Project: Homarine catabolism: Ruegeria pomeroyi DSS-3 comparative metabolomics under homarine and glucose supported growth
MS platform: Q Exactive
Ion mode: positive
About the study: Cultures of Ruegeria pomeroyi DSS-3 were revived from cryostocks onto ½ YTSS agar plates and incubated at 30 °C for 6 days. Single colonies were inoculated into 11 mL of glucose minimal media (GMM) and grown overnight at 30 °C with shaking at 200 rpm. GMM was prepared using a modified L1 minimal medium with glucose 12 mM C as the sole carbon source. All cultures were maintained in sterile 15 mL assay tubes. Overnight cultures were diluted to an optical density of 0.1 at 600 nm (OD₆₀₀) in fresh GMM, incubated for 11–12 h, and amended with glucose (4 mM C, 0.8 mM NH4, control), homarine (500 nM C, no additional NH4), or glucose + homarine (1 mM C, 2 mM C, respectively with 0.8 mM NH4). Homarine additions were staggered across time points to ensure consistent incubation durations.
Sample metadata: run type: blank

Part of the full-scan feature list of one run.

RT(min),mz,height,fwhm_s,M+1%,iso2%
9.76,314.5441,4.5e4,7,-,-
9.76,475.5510,2.4e4,16,-,-
9.77,420.5504,1.2e5,32,-,-
9.77,313.5454,7.5e4,34,-,-
9.77,708.0738,6.3e4,34,-,-
9.77,443.0577,6.2e4,15,-,-
9.77,610.0553,5.3e4,23,-,-
9.77,449.0487,5.3e4,34,-,-
9.77,550.5622,3.3e4,38,-,-
9.77,133.0636,2.2e4,4,-,-
9.77,506.0095,1.6e4,7,-,-
9.79,419.5518,1.5e5,35,-,-
9.79,472.5553,7.9e4,32,-,-
9.79,870.0792,7.1e4,27,-,-
9.79,397.0444,5.2e4,35,-,-
9.79,422.5474,3.4e4,27,-,-
9.79,215.0878,1.9e4,20,-,-
9.79,211.1695,1.7e4,9,-,-
9.80,872.0765,1.5e5,26,-,-
9.80,447.0518,1.4e5,34,-,-
9.80,505.0478,8.9e4,32,-,-
9.80,558.0510,6.9e4,22,-,-
9.80,554.5567,6.7e4,21,-,-
9.80,722.0164,6.7e4,58,-,-
9.80,394.0485,6.1e4,12,-,-
9.80,666.0543,4.0e4,26,-,-
9.80,869.0792,3.4e4,13,-,-
9.80,724.0128,3.3e4,42,-,-
9.80,234.0409,2.9e4,27,-,-
9.80,179.1259,2.6e4,26,-,-
9.82,579.5598,5.8e4,17,-,-
9.82,548.0664,4.1e4,29,-,-
9.82,528.5538,2.9e4,15,-,-
9.82,507.0451,2.2e4,9,-,-
9.83,62.0608,1.3e5,21,-,-
9.83,878.0668,4.9e4,27,-,-
9.83,226.7741,2.5e4,13,-,-
9.83,99.0445,2.2e4,12,-,-
9.83,556.5343,1.9e4,6,-,-
9.85,161.1073,7.4e4,88,-,-
9.85,526.5574,5.0e4,17,-,-
9.85,725.0479,2.7e4,8,-,-
9.85,151.0867,1.8e4,10,-,-
9.85,243.2067,1.7e4,4,-,-
9.85,99.0921,1.7e4,4,-,-
9.86,611.0542,6.1e4,34,-,-
9.86,232.0438,3.5e4,25,-,-
9.86,209.9873,3.3e4,32,-,-
9.86,115.0950,2.2e4,4,-,-
9.86,228.2322,1.9e4,88,-,-
9.88,656.0694,1.3e5,43,-,-
9.88,390.0543,4.7e4,11,-,-
9.88,95.0190,4.1e4,77,-,-
9.88,874.5717,3.9e4,7,-,-
9.88,116.1072,2.1e4,29,-,-
9.88,111.0394,2.0e4,11,-,-
9.88,123.9261,1.7e4,16,-,-
9.90,737.5712,2.8e4,10,-,-
9.90,183.9960,2.8e4,57,-,-
9.90,179.1624,2.2e4,25,-,-
9.91,247.1288,5.5e4,10,-,-
9.91,181.9990,2.5e4,25,-,-
9.91,211.9842,2.1e4,23,-,-
9.91,111.0669,2.0e4,32,-,-
9.93,735.9933,2.1e4,17,-,-
9.93,554.5363,2.1e4,7,-,-
9.93,89.0715,1.8e4,9,-,-
9.93,167.1068,1.8e4,36,-,-
9.96,140.0107,2.5e4,10,-,-
9.96,196.0069,2.5e4,22,-,-
9.96,124.0760,1.9e4,10,-,-
9.97,93.0219,1.1e5,23,-,-
9.97,109.0764,1.6e4,10,-,-
9.99,245.0955,2.1e4,6,-,-
9.99,211.1694,2.1e4,27,-,-
9.99,124.0395,2.0e4,19,-,-
10.02,313.9833,5.5e4,13,-,-
10.02,256.0815,2.3e4,15,-,-
10.02,127.0503,1.6e4,10,-,-
10.02,155.1067,1.4e4,46,-,-
10.04,98.9847,4.2e4,12,-,-
10.04,367.0712,2.0e4,7,-,-
10.04,115.0950,1.9e4,12,-,-
10.04,165.0838,1.7e4,8,-,-
10.04,121.0762,1.6e4,57,-,-
10.05,209.0430,4.7e4,11,-,-
10.05,226.1074,3.6e4,15,-,-
10.05,213.0939,2.8e4,17,-,-
10.05,123.1149,1.7e4,19,-,-
10.07,103.1315,7.0e4,18,-,-
10.07,391.9605,3.3e4,10,-,-
10.07,261.0971,2.9e4,7,-,-
10.07,164.1364,2.4e4,24,-,-
10.07,336.3261,2.3e4,15,-,-
10.07,123.1171,2.2e4,10,-,-
10.07,226.7764,2.0e4,20,-,-
10.07,141.0659,1.9e4,23,-,-
10.07,198.1126,1.9e4,5,-,-
10.07,142.0802,1.7e4,30,-,-
10.07,184.0304,1.6e4,15,-,-
10.07,142.0863,1.5e4,46,-,-
10.08,185.0921,1.0e5,9,-,-
10.08,240.0533,9.7e4,10,-,-
10.08,161.0961,4.3e4,71,-,-
10.08,157.1700,4.0e4,30,-,-
10.08,194.0097,3.4e4,11,-,-
10.08,161.5411,3.3e4,7,-,-
10.08,162.6137,3.0e4,6,-,-
10.08,142.1227,2.8e4,31,-,-
10.08,60.0671,2.7e4,6,-,-
10.08,109.1016,2.3e4,43,-,-
10.08,96.0561,2.2e4,33,-,-
10.08,313.1761,2.1e4,6,-,-
10.08,269.0397,1.9e4,7,-,-
10.08,133.0636,1.8e4,119,-,-
10.08,400.2441,1.6e4,33,-,-
10.10,163.0734,1.2e5,9,-,-
10.10,244.1180,5.2e4,8,-,-
10.10,256.2636,3.8e4,14,-,-
10.10,131.0341,3.1e4,7,-,-
10.10,367.1084,2.9e4,4,-,-
10.10,124.1003,2.8e4,23,-,-
10.10,206.1024,2.5e4,18,-,-
10.10,193.1336,2.4e4,26,-,-
10.10,110.0604,2.3e4,20,-,-
10.10,555.5362,2.1e4,12,-,-
10.10,166.0500,2.0e4,13,-,-
10.10,151.1313,2.0e4,12,-,-
10.10,234.1853,1.9e4,91,-,-
10.10,111.0808,1.9e4,29,-,-
10.10,97.0653,1.8e4,24,-,-
10.10,114.0553,1.8e4,25,-,-
10.10,355.3683,1.7e4,13,-,-
10.10,244.2636,1.6e4,27,-,-
10.10,123.8817,1.4e4,13,-,-
10.11,206.0401,1.3e5,6,-,-
10.11,184.0581,1.0e5,6,-,-
10.11,250.9879,6.0e4,15,-,-
10.11,240.1424,4.6e4,16,-,-
10.11,263.9986,4.5e4,6,-,-
10.11,182.0330,3.4e4,22,-,-
10.11,256.1657,2.9e4,17,-,-
10.11,123.0807,2.9e4,25,-,-
10.11,154.0862,2.5e4,14,-,-
10.11,228.0220,2.5e4,4,-,-
10.11,171.1381,2.5e4,11,-,-
10.11,104.0373,2.4e4,21,-,-
10.11,168.0768,2.1e4,9,-,-
10.11,193.1589,2.0e4,38,-,-
10.11,85.0290,2.0e4,5,-,-
10.11,158.0812,1.9e4,44,-,-
10.11,192.1747,1.8e4,11,-,-
10.11,316.2846,1.5e4,59,-,-
10.13,117.1138,9.9e4,7,-,-
10.13,153.0902,9.4e4,7,-,-
10.13,141.0005,7.7e4,281,-,-
10.13,285.9804,3.6e4,5,-,-
10.13,60.0673,3.4e4,6,-,-
10.13,155.0872,2.9e4,5,-,-
10.13,166.0467,1.8e4,9,-,-
10.13,220.1284,1.6e4,5,-,-
10.13,198.1279,1.5e4,58,-,-
10.13,226.7722,1.4e4,5,-,-
10.14,139.0503,3.2e4,18,-,-
10.14,148.0345,2.3e4,11,-,-
10.14,98.9192,2.2e4,9,-,-
10.14,140.9035,2.2e4,4,-,-
10.14,199.1805,1.9e4,40,-,-
10.14,196.8651,1.8e4,7,-,-
10.14,420.3317,1.5e4,45,-,-
10.14,126.0529,1.5e4,11,-,-
10.16,82.9455,7.7e4,15,-,-
10.16,292.0355,7.3e4,14,-,-
10.16,96.9223,4.9e4,12,-,-
10.16,138.9065,2.6e4,7,-,-
10.16,349.9943,2.5e4,8,-,-
10.16,351.9909,2.0e4,8,-,-
10.16,198.8622,2.0e4,5,-,-
10.16,121.9746,1.6e4,10,-,-
10.17,140.9591,4.9e4,55,-,-
10.17,294.0325,2.8e4,13,-,-
10.17,339.2642,1.9e4,34,-,-
10.17,138.0550,1.6e4,42,-,-
10.19,263.1237,5.2e4,10,-,-
10.19,128.0568,5.1e4,9,-,-
10.19,87.0640,1.7e4,25,-,-
10.19,154.1226,1.6e4,65,-,-
10.19,147.0805,1.4e4,13,-,-
10.21,122.0814,3.9e4,45,-,-
10.21,336.8616,1.7e4,15,-,-
10.21,198.1236,1.7e4,32,-,-
10.21,128.0708,1.7e4,54,-,-
10.22,266.1000,2.6e4,21,-,-
10.24,159.1574,2.4e4,32,-,-
10.24,185.1282,1.9e4,62,-,-
10.24,276.8950,1.8e4,15,-,-
10.25,138.0913,5.6e4,5,-,-
10.27,182.0480,2.4e4,42,-,-
10.27,144.1020,1.5e4,55,-,-
10.32,172.0968,2.2e4,73,-,-
10.32,329.2797,2.1e4,37,-,-
10.32,401.8870,1.7e4,60,-,-
10.33,106.0866,1.6e5,34,-,-
10.33,75.0560,8.4e4,16,-,-
10.33,242.2228,4.2e4,44,-,-
10.35,60.0674,2.4e4,51,-,-
10.35,128.1071,1.6e4,49,-,-
10.37,139.0502,2.7e4,14,-,-
10.37,105.0681,1.9e4,44,-,-
10.37,141.9546,1.7e4,45,-,-
10.37,384.3583,1.6e4,59,-,-
10.38,176.0918,2.7e4,47,-,-
10.42,205.0684,4.5e4,15,-,-
10.43,333.0863,8.6e4,19,14,-
10.45,385.0988,2.1e4,17,-,-
10.45,193.0557,1.6e4,11,-,-
10.45,178.0580,1.6e4,23,-,-
10.47,189.9850,4.3e4,12,-,-
10.48,129.0410,2.9e4,12,-,-
10.50,250.0511,7.0e4,71,-,-
10.50,171.0735,5.4e4,12,-,-
10.50,236.0724,4.0e4,57,-,-
10.50,215.0375,2.9e4,13,-,-
10.50,355.0683,2.2e4,18,-,-
10.50,214.0036,2.0e4,13,-,-
10.50,147.0742,1.9e4,20,-,-
10.51,120.0658,7.9e4,15,-,-
10.51,277.0968,1.6e4,56,-,-
10.53,231.9696,1.8e4,15,-,-
10.55,191.1027,1.2e5,11,10,-
10.55,112.0621,3.6e4,14,-,-
10.55,139.0503,1.9e4,14,-,-
10.55,174.0762,1.8e4,10,-,-
10.56,111.0394,1.7e4,15,-,-
10.56,252.0458,1.7e4,37,-,-
10.56,245.0786,1.5e4,51,-,-
10.58,127.0729,4.6e4,86,-,-
10.58,84.9118,1.8e4,55,-,-
10.58,156.1384,1.5e4,49,-,-
10.58,150.0914,1.5e4,17,-,-
10.60,201.1962,2.8e4,47,-,-
10.60,147.9837,1.6e4,55,-,-
10.63,210.0583,1.8e4,62,-,-
10.63,226.0532,1.4e4,33,-,-
10.65,400.8874,7.0e4,61,-,-
10.65,360.1499,1.6e4,56,-,-
10.66,130.0864,3.1e4,71,-,-
10.66,399.8909,2.0e4,44,-,-
10.66,107.9672,1.7e4,32,-,-
10.66,280.8998,1.6e4,31,-,-
10.68,300.8850,2.4e4,42,-,-
10.68,382.8769,1.9e4,41,-,-
10.70,360.3236,1.6e4,57,-,-
10.71,60.0582,1.4e5,44,-,-
10.71,155.1543,2.4e4,29,-,-
10.74,294.8770,2.5e4,42,-,-
10.74,279.9026,1.9e4,29,-,-
10.76,278.9949,3.4e4,32,-,-
10.76,322.9101,1.6e4,50,-,-
10.78,144.9275,5.6e4,54,-,-
10.78,168.9460,1.9e4,32,-,-
10.78,299.9427,1.6e4,46,-,-
10.79,165.1387,1.5e4,49,-,-
10.81,300.9768,3.4e4,31,-,-
10.81,416.8469,2.4e4,48,-,-
10.83,137.9839,3.1e4,35,-,-
10.83,315.3006,2.2e4,61,-,-
10.84,62.9825,8.2e4,55,-,-
10.84,356.8803,5.3e4,52,-,-
10.84,240.9183,1.8e4,44,-,-
10.84,353.9058,1.6e4,25,-,-
10.84,402.8843,1.6e4,22,-,-
10.87,130.0499,3.2e4,22,-,-
10.89,352.9091,2.0e4,49,-,-
10.91,69.0454,1.5e5,4,-,-
10.91,73.0767,1.4e5,4,-,-
10.91,89.0715,1.3e5,4,-,-
10.91,117.0661,1.3e5,4,-,-
10.91,102.0666,1.1e5,4,-,-
10.91,87.0559,1.1e5,8,-,-
10.91,103.0870,1.0e5,4,-,-
10.91,131.0816,7.5e4,4,-,-
10.91,76.0764,7.5e4,4,-,-
10.91,85.0766,7.4e4,4,-,-
10.91,126.1027,6.3e4,5,-,-
10.91,114.0665,6.0e4,4,-,-
10.91,115.0869,5.8e4,4,-,-
10.91,89.0351,5.8e4,4,-,-
10.91,146.0924,5.0e4,4,-,-
10.91,156.9906,4.9e4,6,-,-
10.91,117.1025,4.7e4,6,-,-
10.91,100.0874,4.6e4,6,-,-
10.91,145.0972,4.2e4,34,-,-
10.91,128.0820,3.7e4,5,-,-
10.91,100.0510,3.6e4,4,-,-
10.91,156.0768,3.4e4,7,-,-
10.91,103.0507,3.3e4,6,-,-
10.91,154.0975,3.1e4,6,-,-
10.91,99.0921,2.9e4,5,-,-
10.91,168.1211,2.5e4,38,-,-
10.91,115.0505,2.5e4,8,-,-
10.91,85.0402,2.4e4,6,-,-
10.91,72.0451,2.4e4,9,-,-
10.91,136.0870,2.1e4,6,-,-
10.91,174.0875,2.0e4,11,-,-
10.91,130.0612,1.9e4,61,-,-
10.91,139.0502,1.9e4,8,-,-
10.91,127.0504,1.8e4,56,-,-
10.91,119.0835,1.8e4,70,-,-
10.91,108.0570,1.7e4,17,-,-
10.91,137.0821,1.6e4,21,-,-
10.92,367.0941,3.0e4,86,-,-
10.92,140.0373,2.8e4,51,-,-
10.92,245.0954,2.0e4,18,-,-
10.94,290.1345,1.1e5,13,13,-
10.94,254.0012,1.9e4,8,-,-
10.94,378.8623,1.5e4,41,-,-
10.96,232.0193,5.3e4,8,-,-
10.96,119.0716,2.8e4,30,-,-
10.96,117.1138,2.8e4,35,-,-
10.96,210.0374,1.5e4,9,-,-
10.97,106.0529,2.8e4,54,-,-
10.97,312.1165,1.7e4,14,-,-
10.99,94.0775,5.0e4,5,-,-
10.99,478.8651,2.9e4,43,-,-
10.99,165.0708,1.6e4,7,-,-
10.99,180.1210,1.5e4,28,-,-
11.00,170.1307,2.6e4,32,-,-
11.00,114.0553,1.4e4,31,-,-
11.02,173.1285,2.0e4,26,-,-
11.02,188.0554,1.8e4,11,-,-
11.05,90.0555,1.6e5,13,-,-
11.05,94.0656,9.1e4,67,-,-
11.05,210.9978,4.8e4,9,-,-
11.05,120.0779,2.3e4,35,-,-
11.05,252.0244,1.7e4,7,-,-
11.05,160.0969,1.7e4,60,-,-
11.05,129.1388,1.5e4,62,-,-
11.07,102.0343,2.3e4,13,-,-
11.08,197.0964,4.0e4,9,-,-
11.08,152.1008,3.9e4,35,-,-
11.08,92.0680,2.2e4,8,-,-
11.08,111.0394,1.8e4,22,-,-
11.08,98.0969,1.8e4,23,-,-
11.08,308.0910,1.7e4,43,-,-
11.08,238.1229,1.6e4,5,-,-
11.08,140.1070,1.5e4,27,-,-
11.10,137.0377,1.3e5,9,-,-
11.10,154.0443,2.3e4,26,-,-
11.10,230.2479,2.3e4,131,-,-
11.10,196.0622,1.8e4,7,-,-
11.10,162.9844,1.7e4,40,-,-
11.10,152.1069,1.6e4,25,-,-
11.12,134.1004,1.3e5,9,-,-
11.12,171.0512,7.1e4,11,-,-
11.12,60.0673,4.3e4,14,-,-
11.12,213.0223,3.8e4,12,-,-
11.12,164.1009,3.4e4,32,-,-
11.12,213.0738,2.9e4,9,-,-
11.12,226.7724,2.1e4,14,-,-
11.13,396.3947,3.6e4,15,-,-
11.13,261.1127,2.8e4,5,-,-
11.13,193.0948,2.5e4,64,-,-
11.13,144.1019,1.4e4,14,-,-
11.15,100.0761,1.1e5,75,-,-
11.15,210.0725,4.2e4,11,-,-
11.15,337.1093,3.9e4,8,-,-
11.15,94.0713,2.5e4,8,-,-
11.15,187.0305,2.4e4,9,-,-
11.15,170.0556,2.4e4,12,-,-
11.15,226.0498,2.4e4,6,-,-
11.15,157.0971,2.1e4,17,-,-
11.15,193.0585,1.9e4,10,-,-
11.16,123.1000,1.3e5,86,13,-
11.16,225.0537,1.2e5,11,-,-
11.16,152.0318,1.1e5,9,-,-
11.16,125.0712,6.1e4,11,-,-
11.16,207.0143,5.1e4,12,-,-
11.16,359.0913,4.4e4,7,-,-
11.16,252.1442,4.3e4,108,-,-
11.16,63.0642,3.0e4,118,-,-
11.16,543.0890,2.3e4,9,-,-
11.16,215.0880,2.2e4,10,-,-
11.16,247.0357,2.1e4,11,-,-
11.16,124.0759,1.9e4,63,-,-
11.16,243.2068,1.6e4,21,-,-
11.16,155.1179,1.6e4,30,-,-
11.16,254.1002,1.6e4,11,-,-
11.16,546.9566,1.5e4,7,-,-
11.16,67.0298,1.5e4,19,-,-
11.16,398.0228,1.5e4,16,-,-
11.16,187.1441,1.4e4,24,-,-
11.18,81.0454,1.0e5,344,-,-
11.18,131.0472,5.4e4,11,-,-
11.18,205.1296,3.7e4,10,-,-
11.18,337.0975,2.6e4,7,-,-
11.18,143.1544,2.5e4,47,-,-
11.18,209.0383,2.4e4,8,-,-
11.18,267.0765,2.0e4,12,-,-
11.18,142.1227,2.0e4,39,-,-
